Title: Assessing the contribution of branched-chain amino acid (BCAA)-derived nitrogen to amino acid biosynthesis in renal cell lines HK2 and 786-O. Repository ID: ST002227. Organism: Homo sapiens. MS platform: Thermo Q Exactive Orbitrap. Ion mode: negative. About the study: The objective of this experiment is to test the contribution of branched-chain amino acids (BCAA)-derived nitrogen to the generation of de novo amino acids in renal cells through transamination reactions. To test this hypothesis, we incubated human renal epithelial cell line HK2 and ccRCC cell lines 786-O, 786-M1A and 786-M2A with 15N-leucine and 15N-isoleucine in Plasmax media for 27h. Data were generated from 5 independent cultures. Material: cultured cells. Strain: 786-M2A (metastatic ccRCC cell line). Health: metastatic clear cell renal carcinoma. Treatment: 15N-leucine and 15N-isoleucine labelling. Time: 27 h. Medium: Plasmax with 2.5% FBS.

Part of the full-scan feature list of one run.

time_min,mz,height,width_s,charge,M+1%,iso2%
4.75,128.035,2.7e5,27,-,-,-
4.75,322.008,2.0e5,21,1,14,13
4.79,188.036,1.4e5,18,-,-,-
4.79,233.021,1.1e5,15,-,-,-
4.79,232.025,8.5e4,17,-,-,-
4.79,121.050,7.4e4,17,-,-,-
4.81,319.076,7.3e4,13,-,-,-
4.81,100.040,6.4e4,104,-,-,-
4.81,272.921,5.9e4,132,-,-,-
4.83,105.936,6.3e5,26,-,-,-
4.83,76.970,2.4e5,10,-,-,-
4.83,157.025,1.3e5,30,-,-,-
4.83,113.035,8.0e4,35,-,-,-
4.85,103.999,3.7e5,9,-,-,-
4.90,107.934,3.1e5,83,-,-,-
4.92,219.143,5.2e4,13,-,-,-
4.96,116.928,5.2e5,11,-,-,-
5.00,215.023,1.5e5,24,-,-,-
5.04,283.077,2.0e5,34,-,-,-
5.04,109.052,6.0e4,107,-,-,-
5.07,151.026,5.8e5,23,1,6,-
5.07,116.928,4.9e5,15,-,-,-
5.07,103.999,3.8e5,5,-,-,-
5.07,265.056,2.6e5,24,1,15,-
5.07,429.153,2.2e5,15,1,25,-
5.07,371.020,1.8e5,28,1,15,-
5.07,222.097,1.3e5,20,-,-,-
5.07,407.172,6.4e4,11,-,-,-
5.09,436.992,1.4e5,30,-,-,-
5.09,195.905,1.4e5,130,-,-,-
5.09,473.117,1.1e5,15,1,26,-
5.09,542.956,7.0e4,29,-,-,-
5.11,225.064,8.2e5,22,1,12,-
5.11,331.028,2.3e5,27,1,16,-
5.11,288.059,1.9e5,23,-,-,-
5.11,116.050,1.6e5,18,-,-,-
5.11,513.109,7.3e4,16,-,-,-
5.11,264.160,5.9e4,186,-,-,-
5.13,377.047,1.9e5,16,-,-,-
5.13,451.135,1.1e5,16,-,-,-
5.13,285.093,9.8e4,18,-,-,-
5.13,579.081,8.3e4,18,-,-,-
5.13,142.066,5.7e4,20,-,-,-
5.13,414.169,5.4e4,20,-,-,-
5.15,129.092,6.0e5,14,-,-,-
5.15,204.079,8.2e4,18,-,-,-
5.15,94.993,5.3e4,10,-,-,-
5.17,125.900,2.3e5,18,-,-,-
5.17,180.033,9.0e4,25,-,-,-
5.17,203.071,7.9e4,16,-,-,-
5.19,149.045,9.7e4,33,-,-,-
5.21,155.946,1.0e5,89,-,-,-
5.23,95.980,3.4e5,149,-,-,-
5.23,183.015,8.4e4,105,-,-,-
5.23,476.984,7.7e4,29,-,-,-
5.26,117.068,8.8e4,6,-,-,-
5.26,168.049,8.7e4,213,-,-,-
5.28,105.019,2.4e5,39,-,-,-
5.28,80.917,2.0e5,100,-,-,-
5.28,155.107,7.5e4,229,-,-,-
5.28,174.961,6.3e4,97,-,-,-
5.30,164.035,1.6e5,124,-,-,-
5.30,310.901,1.4e5,115,-,-,-
5.30,94.993,5.7e4,8,-,-,-
5.32,76.970,2.4e5,33,-,-,-
5.34,116.928,5.4e5,8,-,-,-
5.34,78.919,2.2e5,17,-,-,-
5.36,85.029,2.9e5,20,-,-,-
5.38,157.123,1.0e6,5,-,-,-
5.38,80.917,3.8e5,6,-,-,-
5.43,116.928,4.9e5,22,-,-,-
5.43,146.965,4.6e5,46,-,-,-
5.45,140.919,3.1e5,9,-,-,-
5.45,334.895,1.8e5,34,-,-,-
5.45,219.166,9.2e4,100,-,-,-
5.47,157.123,1.0e6,9,-,-,-
5.49,124.121,3.2e5,5,-,-,-
5.49,160.849,7.8e4,27,-,-,-
5.51,105.936,4.7e5,10,-,-,-
5.51,107.934,2.3e5,14,-,-,-
5.51,243.061,1.6e5,19,1,12,-
5.51,146.082,8.4e4,20,-,-,-
5.53,167.851,9.2e5,14,-,-,-
5.53,129.092,5.9e5,18,-,-,-
5.53,171.847,4.4e5,20,-,-,-
5.53,103.999,4.2e5,17,-,-,-
5.53,330.861,3.7e5,37,-,-,-
5.53,300.008,2.3e5,24,-,-,-
5.53,251.779,1.0e5,19,-,-,-
5.53,247.783,9.3e4,24,-,-,-
5.53,156.943,8.9e4,197,-,-,-
5.53,158.851,7.5e4,27,-,-,-
5.53,149.060,6.6e4,200,-,-,-
5.53,314.848,5.8e4,20,-,-,-
5.55,255.881,9.8e4,29,-,-,-
5.55,226.760,7.7e4,22,-,-,-
5.55,408.838,5.5e4,20,-,-,-
5.57,222.764,4.4e5,23,-,-,-
5.57,332.859,3.7e5,37,1,18,11
5.57,302.006,2.4e5,24,-,-,-
5.57,249.781,1.7e5,19,-,-,-
5.57,256.784,1.1e5,19,-,-,-
5.57,400.867,9.9e4,36,-,-,-
5.59,254.881,8.6e5,38,-,-,-
5.59,252.883,8.0e5,38,-,-,-
5.59,78.919,7.4e5,14,-,-,-
5.59,135.029,5.9e5,8,-,-,-
5.59,224.762,3.5e5,22,-,-,-
5.59,96.977,2.4e5,57,-,-,-
5.59,117.068,2.3e5,22,-,-,-
5.59,258.781,2.1e5,19,-,-,-
5.59,220.766,2.0e5,23,-,-,-
5.59,258.981,1.4e5,15,-,-,-
5.59,260.979,1.4e5,15,-,-,-
5.59,260.780,1.1e5,19,-,-,-
5.62,80.917,9.1e5,22,-,-,-
5.64,256.878,6.4e4,32,-,-,-
5.66,142.917,6.0e5,18,-,-,-
5.66,129.092,5.5e5,10,-,-,-
5.66,410.836,5.4e4,32,-,-,-
5.68,140.919,5.8e5,22,-,-,-
5.68,267.747,8.1e4,19,-,-,-
5.68,200.053,5.6e4,19,-,-,-
5.70,163.896,3.5e5,24,-,-,-
5.70,117.068,2.6e5,5,-,-,-
5.70,182.824,1.5e5,22,-,-,-
5.70,269.745,6.1e4,16,-,-,-
5.70,315.001,5.2e4,13,-,-,-
5.72,78.919,7.5e5,11,-,-,-
5.72,165.894,3.4e5,25,-,-,-
5.72,298.086,1.4e5,15,-,-,-
5.72,290.036,1.3e5,15,-,-,-
5.72,253.883,8.3e4,29,-,-,-
5.72,180.826,7.9e4,16,-,-,-
5.72,184.822,7.6e4,23,-,-,-
5.72,255.132,7.5e4,14,-,-,-
5.72,331.860,6.2e4,35,-,-,-
5.74,164.114,8.7e4,15,-,-,-
5.74,208.104,7.6e4,13,-,-,-
5.76,96.969,4.8e5,6,-,-,-
5.76,76.970,2.2e5,15,-,-,-
5.76,221.800,1.7e5,13,-,-,-
5.76,220.007,5.5e4,21,-,-,-
5.76,226.029,5.3e4,15,-,-,-
5.78,129.092,6.0e5,39,-,-,-
5.78,125.900,5.7e5,16,-,-,-
5.78,98.967,2.6e5,5,-,-,-
5.78,223.798,2.6e5,11,-,-,-
5.78,127.897,2.4e5,16,-,-,-
5.78,263.182,1.5e5,14,-,-,-
5.78,225.795,1.4e5,11,-,-,-
5.78,271.233,8.2e4,15,-,-,-
5.78,227.793,5.4e4,11,-,-,-
5.81,178.815,4.9e5,19,-,-,-
5.81,117.068,2.9e5,11,-,-,-
5.83,176.817,3.2e5,18,-,-,-
5.83,180.812,2.3e5,18,-,-,-
5.85,174.030,1.2e5,11,-,-,-
5.87,182.080,2.2e5,11,-,-,-
5.87,246.897,9.4e4,11,-,-,-
5.87,180.926,9.0e4,11,-,-,-
5.87,286.890,6.9e4,10,-,-,-
5.87,176.027,5.7e4,11,-,-,-
5.89,92.928,3.6e5,6,-,-,-
5.89,123.115,2.4e5,23,-,-,-
5.89,138.875,1.6e5,14,-,-,-
5.89,136.877,1.6e5,15,-,-,-
5.89,121.944,8.1e4,18,-,-,-
5.89,184.077,7.4e4,13,-,-,-
5.89,214.783,6.4e4,13,-,-,-
5.89,124.126,5.5e4,18,-,-,-
5.89,216.780,5.3e4,11,-,-,-
5.91,213.783,1.6e5,13,-,-,-
5.91,215.781,1.3e5,11,-,-,-
5.91,211.786,1.0e5,11,-,-,-
5.91,140.872,6.8e4,13,-,-,-
5.93,119.947,1.8e5,19,-,-,-
5.95,138.860,2.7e5,8,-,-,-
5.95,197.807,1.8e5,19,-,-,-
5.95,130.957,1.5e5,5,-,-,-
5.95,151.061,1.5e5,23,-,-,-
5.95,195.810,1.4e5,20,-,-,-
5.95,199.804,8.7e4,20,-,-,-
5.95,232.985,6.9e4,19,-,-,-
5.95,238.884,6.2e4,9,-,-,-
5.97,103.999,4.3e5,23,-,-,-
5.97,76.970,1.9e5,8,-,-,-
5.97,198.892,6.9e4,10,-,-,-
5.97,230.986,6.8e4,15,-,-,-
5.97,94.993,6.2e4,39,-,-,-
6.02,135.894,3.2e5,10,-,-,-
6.02,346.878,1.7e5,24,1,21,52
6.02,175.825,5.8e4,9,-,-,-
6.04,115.053,1.9e5,6,-,-,-
6.04,174.828,1.3e5,36,-,-,-
6.04,174.839,8.8e4,20,-,-,-
6.06,103.999,5.2e5,38,-,-,-
6.06,173.828,4.9e5,28,-,-,-
6.06,170.833,4.6e5,40,-,-,-
6.06,168.836,3.2e5,39,-,-,-
